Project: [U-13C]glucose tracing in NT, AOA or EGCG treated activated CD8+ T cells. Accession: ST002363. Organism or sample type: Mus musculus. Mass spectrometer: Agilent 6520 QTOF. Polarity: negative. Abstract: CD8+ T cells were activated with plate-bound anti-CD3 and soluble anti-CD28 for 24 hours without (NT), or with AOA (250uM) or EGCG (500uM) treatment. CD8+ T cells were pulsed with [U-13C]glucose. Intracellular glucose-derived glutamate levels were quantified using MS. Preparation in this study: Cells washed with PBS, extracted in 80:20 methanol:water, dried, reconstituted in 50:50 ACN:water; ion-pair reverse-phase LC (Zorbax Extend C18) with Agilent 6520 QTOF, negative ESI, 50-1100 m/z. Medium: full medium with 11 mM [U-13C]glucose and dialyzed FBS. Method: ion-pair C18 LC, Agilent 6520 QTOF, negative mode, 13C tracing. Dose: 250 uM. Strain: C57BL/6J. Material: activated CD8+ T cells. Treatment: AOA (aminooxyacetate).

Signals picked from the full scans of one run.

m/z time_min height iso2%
1274.785 6.27 1.4e3 -
1070.832 6.27 1.3e3 -
1512.239 6.27 1.3e3 -
1546.233 6.27 1.2e3 -
1070.324 6.27 4.1e3 -
832.366 6.27 4.0e3 -
1104.316 6.27 3.4e3 -
1138.311 6.27 3.4e3 -
1172.305 6.27 3.0e3 -
1206.298 6.27 2.8e3 -
1274.283 6.27 2.2e3 -
1002.836 6.27 2.2e3 -
1308.280 6.27 2.2e3 -
968.840 6.27 2.1e3 -
1376.268 6.27 1.8e3 -
1138.814 6.27 1.8e3 -
1036.829 6.27 1.7e3 -
1444.251 6.27 1.7e3 -
1104.814 6.27 1.7e3 -
1172.806 6.27 1.7e3 -
1070.820 6.27 1.7e3 -
1551.745 6.27 1.6e3 -
832.863 6.27 1.5e3 -
1206.795 6.27 1.5e3 -
1240.792 6.27 1.4e3 -
1308.784 6.27 1.3e3 -
1410.760 6.27 1.2e3 -
1449.766 6.27 1.1e3 -
1036.327 6.27 4.3e3 -
1279.797 6.27 4.0e3 15
1347.781 6.27 3.2e3 -
798.373 6.27 3.0e3 -
1415.774 6.27 2.6e3 -
973.852 6.27 2.6e3 -
1041.839 6.27 2.5e3 -
900.854 6.27 2.0e3 -
1483.758 6.27 2.0e3 -
934.851 6.27 2.0e3 -
1381.781 6.27 1.5e3 -
1313.795 6.27 1.5e3 -
1376.768 6.27 1.3e3 -
1144.322 6.27 1.2e3 -
764.379 6.27 1.1e3 -
1109.833 6.28 2.0e3 -
1177.817 6.28 1.8e3 -
1245.808 6.28 1.6e3 -
1008.351 6.28 1.4e3 -
940.357 6.28 1.3e3 -
1212.309 6.28 1.3e3 -
1110.330 6.28 1.2e3 -
1086.859 6.28 3.5e3 22
1222.831 6.28 2.9e3 23
1290.819 6.28 2.4e3 21
1358.808 6.28 2.0e3 -
905.868 6.28 2.0e3 -
1047.344 6.28 1.7e3 -
1149.331 6.28 1.6e3 -
1013.358 6.28 1.5e3 -
1115.343 6.28 1.5e3 -
1426.794 6.28 1.4e3 -
1251.320 6.28 1.4e3 -
1081.349 6.28 1.3e3 -
1494.783 6.28 1.3e3 -
974.350 6.28 1.2e3 -
1076.333 6.28 1.2e3 -
1217.318 6.28 1.2e3 -
1086.851 6.29 4.1e3 19
979.367 6.29 1.7e3 -
1369.825 6.29 1.3e3 -
1183.320 6.29 1.1e3 -
1154.846 6.29 2.7e3 28
1045.015 6.29 2.6e3 -
1097.875 6.29 2.5e3 -
1165.862 6.29 2.0e3 -
1301.836 6.29 1.5e3 -
1176.883 6.29 1.3e3 -
757.938 6.29 4.6e3 -
553.975 6.29 4.5e3 -
825.927 6.29 4.5e3 -
689.949 6.29 4.1e3 -
893.913 6.29 3.8e3 -
485.988 6.29 3.5e3 -
961.901 6.29 3.4e3 -
1029.887 6.29 2.9e3 -
418.000 6.29 2.7e3 -
1045.009 6.29 2.4e3 -
273.001 6.29 2.0e3 -
972.918 6.29 1.9e3 -
904.933 6.29 1.7e3 -
1233.855 6.29 1.6e3 -
110.985 6.29 1.6e3 -
768.960 6.29 1.4e3 -
227.076 6.29 1.3e3 -
1108.897 6.29 1.3e3 -
186.088 6.30 3.9e3 -
119.036 6.30 2.3e3 -
295.064 6.30 2.3e3 -
312.106 6.30 1.5e3 -
181.969 6.30 3.3e3 -
317.946 6.30 2.5e3 -
